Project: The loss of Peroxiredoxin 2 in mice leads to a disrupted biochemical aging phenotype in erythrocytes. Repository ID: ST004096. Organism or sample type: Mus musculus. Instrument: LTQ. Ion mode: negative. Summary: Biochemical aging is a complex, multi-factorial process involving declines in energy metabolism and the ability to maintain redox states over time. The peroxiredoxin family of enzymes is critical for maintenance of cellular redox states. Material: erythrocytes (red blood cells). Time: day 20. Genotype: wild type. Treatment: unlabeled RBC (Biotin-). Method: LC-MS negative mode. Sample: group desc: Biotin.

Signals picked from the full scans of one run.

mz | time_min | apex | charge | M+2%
433.3 | 5.26 | 5.3e3 | - | -
425.4 | 5.26 | 5.3e3 | - | -
476.6 | 5.26 | 5.2e3 | - | -
152.2 | 5.26 | 4.9e3 | - | -
770.8 | 5.26 | 4.5e3 | - | -
118.2 | 5.26 | 3.8e3 | - | -
423.3 | 5.26 | 3.7e3 | - | -
435.1 | 5.26 | 3.2e3 | - | -
560.5 | 5.26 | 2.8e3 | - | -
746.6 | 5.26 | 2.6e3 | - | -
436.2 | 5.26 | 2.5e3 | - | -
856.1 | 5.26 | 2.5e3 | - | -
679.2 | 5.26 | 1.8e3 | - | -
784.2 | 5.26 | 1.7e3 | - | -
684.3 | 5.26 | 1.7e3 | - | -
543.4 | 5.26 | 1.4e3 | - | -
444.4 | 5.26 | 1.1e4 | - | -
417.2 | 5.26 | 9.9e3 | - | -
326.3 | 5.26 | 8.2e3 | - | -
832.5 | 5.26 | 8.0e3 | - | -
126.2 | 5.26 | 3.8e3 | - | -
431.3 | 5.26 | 3.3e3 | - | -
506.4 | 5.26 | 3.2e3 | - | -
224.3 | 5.26 | 2.4e3 | - | -
580.2 | 5.26 | 2.0e3 | - | -
422.3 | 5.26 | 1.9e3 | - | -
552.4 | 5.26 | 1.4e3 | - | -
593.5 | 5.26 | 1.2e3 | - | -
418.3 | 5.27 | 1.3e4 | - | -
358.1 | 5.27 | 1.3e4 | - | -
533.3 | 5.27 | 6.2e3 | - | -
405.4 | 5.27 | 4.6e3 | - | -
452.4 | 5.27 | 3.6e3 | - | -
745.4 | 5.27 | 2.8e3 | - | -
714.5 | 5.27 | 1.3e3 | - | -
636.2 | 5.27 | 1.1e3 | - | -
360.0 | 5.28 | 1.2e4 | - | -
286.3 | 5.28 | 1.1e4 | - | -
251.5 | 5.28 | 8.5e3 | - | -
307.2 | 5.28 | 6.9e3 | - | -
